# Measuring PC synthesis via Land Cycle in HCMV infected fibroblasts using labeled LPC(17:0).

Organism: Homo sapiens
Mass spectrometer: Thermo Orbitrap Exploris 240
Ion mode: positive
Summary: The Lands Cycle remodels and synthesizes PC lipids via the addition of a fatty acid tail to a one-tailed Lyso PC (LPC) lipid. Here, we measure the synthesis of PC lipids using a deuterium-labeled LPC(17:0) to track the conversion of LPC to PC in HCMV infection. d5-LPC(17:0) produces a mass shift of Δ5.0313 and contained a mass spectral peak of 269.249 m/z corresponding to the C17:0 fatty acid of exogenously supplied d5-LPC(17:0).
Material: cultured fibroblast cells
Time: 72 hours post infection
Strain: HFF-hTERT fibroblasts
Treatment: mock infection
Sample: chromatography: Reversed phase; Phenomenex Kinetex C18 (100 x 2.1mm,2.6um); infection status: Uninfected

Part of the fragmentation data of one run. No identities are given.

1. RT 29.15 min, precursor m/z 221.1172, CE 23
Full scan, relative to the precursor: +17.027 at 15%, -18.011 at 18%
221.117: 100, 90.977: 26, 55.967: 6, 61.069: 6, 111.145: 5
114.139: 5, 105.997: 5, 155.013: 5

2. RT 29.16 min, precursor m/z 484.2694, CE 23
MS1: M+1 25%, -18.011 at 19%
484.273: 100, 228.970: 94, 229.761: 77, 385.002: 73, 140.013: 72
78.068: 70, 178.993: 69, 402.926: 69, 415.467: 67, 320.960: 67
233.821: 66, 352.671: 62, 169.209: 61, 137.965: 59, 274.928: 59

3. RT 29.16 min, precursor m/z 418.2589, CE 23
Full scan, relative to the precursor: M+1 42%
228.967: 100, 299.317: 72, 278.478: 70, 72.244: 66, 169.449: 66
50.782: 65, 53.186: 64, 71.077: 63

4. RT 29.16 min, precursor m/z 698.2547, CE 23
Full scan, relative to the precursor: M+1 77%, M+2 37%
202.089: 100, 411.193: 58, 447.162: 56, 473.188: 56, 360.184: 53
118.055: 51

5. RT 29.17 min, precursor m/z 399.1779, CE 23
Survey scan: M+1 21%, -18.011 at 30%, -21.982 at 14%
399.178: 100, 228.963: 4, 299.798: 2, 233.920: 2

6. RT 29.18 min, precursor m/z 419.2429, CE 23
203.085: 100, 139.035: 19, 52.987: 17, 226.033: 16

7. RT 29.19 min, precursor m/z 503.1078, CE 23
299.062: 100, 415.037: 88, 498.553: 43, 152.124: 41, 123.959: 38
281.052: 36, 60.933: 36, 53.948: 35

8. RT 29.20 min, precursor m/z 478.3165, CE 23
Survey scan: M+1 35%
75.565: 100, 120.708: 93, 119.833: 86, 75.647: 82, 127.072: 80
296.779: 78, 97.653: 76, 52.587: 72

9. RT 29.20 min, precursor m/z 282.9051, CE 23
228.970: 100, 99.991: 19, 103.875: 18

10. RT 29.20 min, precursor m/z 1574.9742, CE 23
228.970: 100, 202.089: 24, 237.964: 19, 297.411: 18, 1537.480: 18
1439.823: 18, 389.927: 17, 272.568: 17, 166.215: 15, 474.477: 15
311.805: 14, 293.736: 14, 156.569: 14, 312.942: 14

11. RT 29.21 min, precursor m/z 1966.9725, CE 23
463.057: 100, 1154.760: 93, 1699.219: 92, 430.084: 88, 421.437: 84
237.821: 81, 173.704: 80, 219.165: 78, 176.320: 76, 229.191: 74
371.878: 73

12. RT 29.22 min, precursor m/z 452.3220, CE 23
228.974: 100, 228.958: 84, 142.982: 33, 342.310: 30

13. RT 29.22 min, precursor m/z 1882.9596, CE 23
1786.435: 100, 1053.576: 93, 1569.230: 90, 630.132: 88, 210.424: 84
178.063: 81, 433.865: 76, 429.621: 74

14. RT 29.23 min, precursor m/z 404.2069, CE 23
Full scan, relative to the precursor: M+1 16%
252.272: 100, 56.955: 96, 216.058: 91, 335.937: 90, 228.970: 89
189.888: 85, 279.152: 84, 303.681: 84

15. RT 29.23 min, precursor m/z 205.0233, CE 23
205.023: 100, 88.978: 19, 202.066: 19, 136.113: 10, 180.085: 7

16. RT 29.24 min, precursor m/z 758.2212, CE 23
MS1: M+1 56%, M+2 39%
299.062: 100, 429.088: 69, 503.106: 49, 355.070: 41, 415.036: 38
281.051: 35, 359.028: 30, 149.045: 15, 341.018: 14, 239.095: 14
221.085: 13, 202.089: 10, 295.103: 8, 225.044: 8, 167.056: 8
228.967: 7, 746.984: 5, 275.092: 5

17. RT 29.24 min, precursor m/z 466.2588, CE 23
228.969: 100, 203.086: 85, 202.066: 36, 75.912: 17, 148.037: 16
60.930: 16, 91.028: 14

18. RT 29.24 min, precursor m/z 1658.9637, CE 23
202.066: 100, 202.089: 95, 1486.727: 61, 565.493: 59, 205.073: 51
311.865: 49, 429.092: 48, 154.629: 45, 346.221: 44, 217.060: 44

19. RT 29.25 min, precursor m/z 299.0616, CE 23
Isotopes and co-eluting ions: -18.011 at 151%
299.062: 100, 225.127: 100, 97.060: 61

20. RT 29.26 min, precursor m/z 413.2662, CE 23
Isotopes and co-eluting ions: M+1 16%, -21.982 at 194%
413.267: 100, 228.961: 17, 88.861: 16, 163.134: 16, 99.868: 15
350.919: 15, 204.128: 14

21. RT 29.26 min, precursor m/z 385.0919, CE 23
385.092: 100, 228.964: 34, 66.941: 31, 297.188: 28, 105.097: 26

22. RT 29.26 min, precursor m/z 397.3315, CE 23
397.331: 100, 54.226: 99, 88.978: 99, 120.192: 88, 63.486: 88
58.684: 84, 100.446: 84, 146.482: 82, 59.485: 81, 55.784: 79
63.426: 79, 106.254: 78, 61.474: 78, 95.174: 73, 65.731: 72

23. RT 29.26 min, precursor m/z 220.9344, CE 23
90.977: 100, 109.063: 17

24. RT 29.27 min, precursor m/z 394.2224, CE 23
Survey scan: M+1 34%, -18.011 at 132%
172.861: 100, 53.995: 96, 338.756: 92

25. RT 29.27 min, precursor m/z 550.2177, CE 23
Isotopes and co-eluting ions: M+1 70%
202.089: 100, 374.655: 65, 244.822: 55, 168.117: 49, 421.318: 48
181.863: 47, 192.853: 46

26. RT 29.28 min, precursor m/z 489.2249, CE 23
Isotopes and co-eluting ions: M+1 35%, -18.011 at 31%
489.226: 100, 228.963: 21, 202.089: 13, 154.015: 7, 281.786: 7

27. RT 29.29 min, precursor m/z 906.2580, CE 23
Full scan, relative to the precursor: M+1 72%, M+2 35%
202.089: 100, 355.069: 92, 228.966: 86, 429.088: 71, 785.492: 67
877.973: 67, 235.743: 60, 239.095: 54

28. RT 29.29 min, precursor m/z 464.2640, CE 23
353.335: 100, 84.070: 90, 120.994: 85, 53.972: 83

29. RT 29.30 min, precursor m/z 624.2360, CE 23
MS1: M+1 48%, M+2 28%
88.978: 100, 202.089: 79, 228.961: 78, 284.087: 59, 436.410: 55
231.789: 55, 205.096: 55

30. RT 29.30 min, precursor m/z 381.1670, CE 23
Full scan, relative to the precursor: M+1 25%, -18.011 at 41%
381.167: 100, 133.129: 7, 152.086: 6, 79.010: 5, 80.870: 5
228.962: 5, 59.915: 5

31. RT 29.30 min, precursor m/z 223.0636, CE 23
223.063: 100, 202.089: 32, 53.973: 17, 150.094: 17, 161.915: 16
100.013: 16

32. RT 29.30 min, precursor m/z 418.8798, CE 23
94.511: 100, 53.478: 97, 228.968: 90, 54.288: 88, 77.497: 84
89.202: 84, 84.815: 83, 397.976: 79

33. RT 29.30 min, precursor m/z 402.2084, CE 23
202.089: 100, 168.948: 52, 385.887: 51, 231.996: 48, 222.168: 48
228.964: 47, 181.113: 46, 111.085: 44

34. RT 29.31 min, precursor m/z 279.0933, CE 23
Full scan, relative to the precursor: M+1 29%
279.093: 100, 54.254: 9, 53.891: 9, 191.520: 9, 94.173: 8
129.214: 8, 219.452: 8, 91.156: 7

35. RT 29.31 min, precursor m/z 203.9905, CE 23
203.991: 100, 161.171: 17, 64.041: 16, 196.011: 15

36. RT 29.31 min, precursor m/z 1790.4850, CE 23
202.078: 100, 276.741: 25, 533.096: 21, 1211.577: 20, 234.112: 18
251.636: 18

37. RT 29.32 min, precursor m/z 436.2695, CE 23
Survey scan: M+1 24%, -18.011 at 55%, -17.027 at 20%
202.077: 100, 228.972: 63, 228.957: 37, 78.971: 16, 285.894: 16
63.077: 15, 74.093: 15

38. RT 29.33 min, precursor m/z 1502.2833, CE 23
202.078: 100, 151.095: 21, 841.631: 21, 1076.973: 21, 470.385: 21
183.643: 20, 610.998: 20, 490.785: 20, 409.705: 20

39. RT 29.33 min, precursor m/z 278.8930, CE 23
202.078: 100, 228.961: 44, 203.086: 35, 228.973: 32, 101.081: 21
235.299: 21

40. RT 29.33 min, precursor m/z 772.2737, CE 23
202.078: 100, 80.948: 35, 601.115: 21, 711.141: 20, 694.637: 19
757.989: 19, 564.059: 17

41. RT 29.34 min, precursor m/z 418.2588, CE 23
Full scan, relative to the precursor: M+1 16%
202.078: 100, 203.082: 25, 321.275: 15, 381.879: 14, 104.017: 13
85.895: 12

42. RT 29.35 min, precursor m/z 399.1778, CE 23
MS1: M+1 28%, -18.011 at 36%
399.178: 100, 202.078: 16, 228.962: 5, 376.802: 3

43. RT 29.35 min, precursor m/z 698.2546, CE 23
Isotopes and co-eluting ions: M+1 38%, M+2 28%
202.078: 100, 228.970: 24, 121.070: 24, 239.094: 24, 80.948: 24
228.958: 22, 160.909: 20, 517.265: 19, 571.925: 19, 181.205: 19
352.270: 17, 641.582: 17, 191.072: 17, 73.917: 16, 123.897: 16

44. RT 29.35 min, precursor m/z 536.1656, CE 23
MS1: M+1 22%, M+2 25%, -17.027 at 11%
202.078: 100, 299.062: 28, 281.051: 22, 90.090: 20, 446.894: 17
68.985: 17, 363.095: 16, 203.084: 16, 468.320: 15, 218.933: 15
91.993: 15

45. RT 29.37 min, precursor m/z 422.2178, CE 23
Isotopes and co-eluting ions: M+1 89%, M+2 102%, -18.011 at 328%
228.972: 100, 228.959: 86, 88.979: 81, 351.746: 73

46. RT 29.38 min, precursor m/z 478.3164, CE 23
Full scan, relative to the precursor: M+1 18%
202.089: 100, 436.395: 51, 289.151: 48, 436.022: 43

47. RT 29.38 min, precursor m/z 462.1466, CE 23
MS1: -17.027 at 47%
228.969: 100, 95.677: 78, 97.030: 77, 99.733: 73, 275.111: 70
67.352: 70, 58.828: 68, 119.361: 63, 90.544: 61

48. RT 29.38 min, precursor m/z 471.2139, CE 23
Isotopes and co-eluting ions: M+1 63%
471.214: 100, 267.789: 18, 344.727: 14, 443.904: 13

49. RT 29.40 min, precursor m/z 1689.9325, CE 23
228.974: 100, 228.958: 93, 1368.656: 37, 689.052: 35, 239.563: 33
816.802: 32, 739.806: 31, 174.200: 30, 850.863: 29, 247.362: 29
210.898: 28, 160.528: 27, 155.382: 27

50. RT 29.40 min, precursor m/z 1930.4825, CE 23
1596.487: 100, 1170.594: 98, 206.232: 97, 229.691: 91, 490.776: 85
170.899: 83, 542.400: 79, 536.019: 79, 217.754: 77, 222.036: 77

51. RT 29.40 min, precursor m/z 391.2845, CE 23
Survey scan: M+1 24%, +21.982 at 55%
54.907: 100, 228.972: 97, 378.758: 79, 57.929: 79, 228.960: 78
217.943: 78

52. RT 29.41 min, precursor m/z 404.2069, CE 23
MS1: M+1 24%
202.089: 100, 60.060: 60, 176.149: 57, 269.331: 56, 181.190: 56
247.767: 50

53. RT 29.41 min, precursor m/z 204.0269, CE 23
204.027: 100, 130.154: 12, 145.934: 12, 80.013: 12

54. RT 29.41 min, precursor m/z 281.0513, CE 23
281.051: 100, 80.039: 45, 216.102: 41, 66.087: 41, 112.011: 40
124.037: 40, 95.961: 38, 53.937: 37

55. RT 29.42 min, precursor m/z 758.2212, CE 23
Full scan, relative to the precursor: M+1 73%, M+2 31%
299.062: 100, 429.089: 70, 503.108: 55, 355.070: 46, 281.051: 40
415.038: 35, 359.028: 32, 239.095: 25, 341.019: 16, 225.043: 16
221.085: 15, 202.089: 12, 167.056: 11, 149.045: 7, 228.965: 7
538.889: 7, 501.567: 6, 355.264: 6, 502.714: 6, 312.767: 6
131.865: 6, 83.073: 6

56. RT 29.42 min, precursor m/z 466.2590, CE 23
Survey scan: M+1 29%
202.089: 100, 228.965: 84, 416.801: 62, 203.863: 55, 132.109: 55
159.823: 54, 63.000: 49

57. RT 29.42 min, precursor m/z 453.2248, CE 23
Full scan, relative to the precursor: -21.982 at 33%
453.224: 100, 229.754: 32, 128.945: 29, 306.803: 28, 184.854: 25
314.383: 24, 64.093: 24, 259.127: 23, 202.045: 23

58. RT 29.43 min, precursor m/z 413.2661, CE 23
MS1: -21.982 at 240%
413.265: 100, 202.089: 27, 276.149: 13, 221.000: 13

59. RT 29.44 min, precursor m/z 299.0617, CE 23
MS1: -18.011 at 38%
202.089: 100, 299.063: 97, 228.965: 84, 50.932: 62, 52.026: 57
177.928: 55, 100.990: 55, 227.878: 51, 78.111: 51

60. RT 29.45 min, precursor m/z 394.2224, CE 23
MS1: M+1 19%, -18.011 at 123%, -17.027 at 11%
202.089: 100, 228.964: 86, 224.125: 60, 207.048: 51

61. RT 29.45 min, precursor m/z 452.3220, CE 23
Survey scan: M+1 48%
69.446: 100, 54.660: 95, 270.972: 93, 69.917: 92, 70.616: 89
50.223: 88, 81.549: 88, 257.368: 87, 185.454: 87, 193.986: 87
137.381: 87, 70.748: 80

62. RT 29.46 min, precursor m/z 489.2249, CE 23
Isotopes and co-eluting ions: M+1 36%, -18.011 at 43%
489.225: 100, 228.966: 34, 202.089: 8, 433.253: 6, 143.062: 4

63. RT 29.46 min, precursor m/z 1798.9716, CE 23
228.963: 100, 202.089: 26, 476.603: 18, 624.203: 18, 389.137: 18
1061.186: 18, 440.828: 17, 794.070: 16, 250.223: 16, 350.131: 15
151.499: 15, 295.238: 15
